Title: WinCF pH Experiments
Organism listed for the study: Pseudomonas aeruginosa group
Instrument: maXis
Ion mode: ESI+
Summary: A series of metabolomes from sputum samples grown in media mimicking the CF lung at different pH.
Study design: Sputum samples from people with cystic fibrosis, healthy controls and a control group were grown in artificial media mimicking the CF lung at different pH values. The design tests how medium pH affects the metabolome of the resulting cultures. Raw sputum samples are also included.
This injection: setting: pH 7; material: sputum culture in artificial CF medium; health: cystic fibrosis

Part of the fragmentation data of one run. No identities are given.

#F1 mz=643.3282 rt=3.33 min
-----
(51.0372, 10)
(86.0947, 36)
(132.1062, 10)
(159.0913, 9)
(209.0923, 10)
(229.1537, 100)
(229.1959, 10)
(230.1568, 18)
(237.1227, 12)
(243.1384, 11)
(269.1339, 12)
(286.1387, 31)
(349.9315, 11)
(387.1883, 18)
(401.0225, 13)
(415.1745, 17)
(415.2043, 15)
(524.2404, 12)
-----

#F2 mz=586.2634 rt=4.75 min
-----
(136.0736, 33)
(177.9964, 12)
(183.1328, 15)
(203.1234, 15)
(218.0605, 11)
(253.1834, 13)
(297.0659, 13)
(329.1620, 13)
(393.2273, 14)
(416.1781, 16)
(430.3066, 14)
(456.1411, 14)
(475.3717, 14)
(488.2981, 100)
(490.3067, 14)
(505.2637, 13)
(522.0854, 12)
(526.2997, 11)
-----

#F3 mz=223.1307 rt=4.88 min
-----
(79.0489, 12)
(110.9770, 13)
(120.0465, 10)
(125.0388, 13)
(128.0691, 14)
(129.0441, 19)
(130.0379, 11)
(150.1096, 11)
(152.0487, 42)
(152.0814, 11)
(153.0434, 24)
(154.0365, 10)
(168.0640, 11)
(170.0645, 15)
(179.0608, 100)
(180.0625, 16)
(197.0708, 10)
(207.0507, 14)
-----

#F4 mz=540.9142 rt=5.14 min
-----
(153.0005, 22)
(182.0697, 12)
(200.9540, 14)
(202.9562, 17)
(210.0694, 26)
(211.0685, 12)
(274.0348, 12)
(352.9473, 52)
(353.9543, 18)
(354.9483, 56)
(355.9547, 17)
(379.0317, 67)
(380.0407, 15)
(381.0309, 100)
(382.0458, 17)
(444.9209, 18)
(538.9189, 12)
(540.9113, 36)
-----

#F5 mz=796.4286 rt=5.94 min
-----
(101.0691, 13)
(142.9373, 13)
(164.9233, 13)
(282.2533, 14)
(288.2856, 14)
(298.2765, 12)
(303.2278, 100)
(305.2376, 19)
(352.2183, 13)
(381.2576, 11)
(407.0678, 12)
(417.1786, 18)
(423.1986, 12)
(435.7002, 15)
(437.1870, 21)
(438.1934, 13)
(522.1034, 12)
(679.8046, 15)
-----

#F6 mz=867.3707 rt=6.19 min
-----
(128.0646, 12)
(136.0728, 10)
(187.1111, 10)
(196.8603, 8)
(326.2615, 10)
(337.2751, 10)
(361.1416, 9)
(385.4062, 10)
(403.3545, 13)
(409.2885, 9)
(437.1907, 11)
(453.1690, 100)
(454.1701, 36)
(455.1625, 17)
(605.5413, 14)
(606.5504, 13)
(774.0529, 9)
(863.3436, 9)
-----

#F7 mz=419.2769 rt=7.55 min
-----
(123.1130, 6)
(129.0858, 6)
(140.0646, 7)
(145.1036, 6)
(146.0557, 6)
(149.0207, 12)
(184.0718, 6)
(216.1336, 7)
(223.1002, 6)
(235.1040, 6)
(260.1065, 6)
(293.1427, 14)
(293.2585, 6)
(329.3788, 6)
(359.1843, 6)
(371.2795, 7)
(398.2137, 6)
(419.2758, 100)
-----

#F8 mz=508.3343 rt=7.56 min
-----
(104.1104, 56)
(140.0717, 30)
(143.0611, 27)
(147.0062, 26)
(155.0672, 25)
(171.1396, 25)
(184.0730, 43)
(186.0823, 34)
(210.0864, 24)
(223.1447, 24)
(239.0768, 25)
(257.2038, 27)
(259.1137, 28)
(327.2045, 26)
(367.3211, 32)
(447.3918, 27)
(449.2310, 28)
(508.3292, 100)
-----

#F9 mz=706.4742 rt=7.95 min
-----
(133.0874, 8)
(144.1878, 8)
(165.0889, 13)
(184.0726, 100)
(185.0715, 13)
(209.1201, 10)
(339.2881, 8)
(340.2911, 8)
(362.2383, 11)
(363.2842, 11)
(364.2619, 9)
(405.2571, 8)
(407.2742, 9)
(408.3364, 10)
(410.2305, 11)
(433.2104, 9)
(564.5263, 10)
(706.4669, 18)
-----

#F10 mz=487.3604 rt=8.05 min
-----
(118.0921, 12)
(151.1024, 10)
(163.0053, 9)
(166.0727, 9)
(175.1463, 11)
(181.1100, 12)
(184.0744, 12)
(191.1871, 13)
(221.0795, 10)
(231.0916, 10)
(235.1615, 12)
(253.2592, 11)
(294.1266, 11)
(325.2139, 10)
(396.2203, 9)
(441.2986, 11)
(485.5276, 11)
(487.3616, 100)
-----

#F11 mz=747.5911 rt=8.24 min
-----
(49.0545, 3)
(93.8835, 3)
(95.0873, 4)
(111.1225, 3)
(120.9762, 3)
(129.0587, 3)
(135.1294, 3)
(184.0730, 100)
(185.0782, 9)
(204.0861, 4)
(264.2685, 3)
(265.2503, 5)
(419.2716, 4)
(468.1703, 3)
(603.5355, 4)
(605.5515, 34)
(606.5507, 14)
(607.5490, 6)
-----

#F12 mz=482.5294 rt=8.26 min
-----
(120.0639, 15)
(130.0926, 12)
(132.1023, 13)
(149.0472, 13)
(199.0166, 16)
(199.8166, 12)
(215.0836, 13)
(216.0866, 12)
(226.0430, 12)
(240.2705, 12)
(258.2725, 15)
(282.3130, 12)
(290.7072, 16)
(333.2679, 15)
(354.7485, 14)
(464.5215, 16)
(480.5486, 28)
(482.5298, 100)
-----
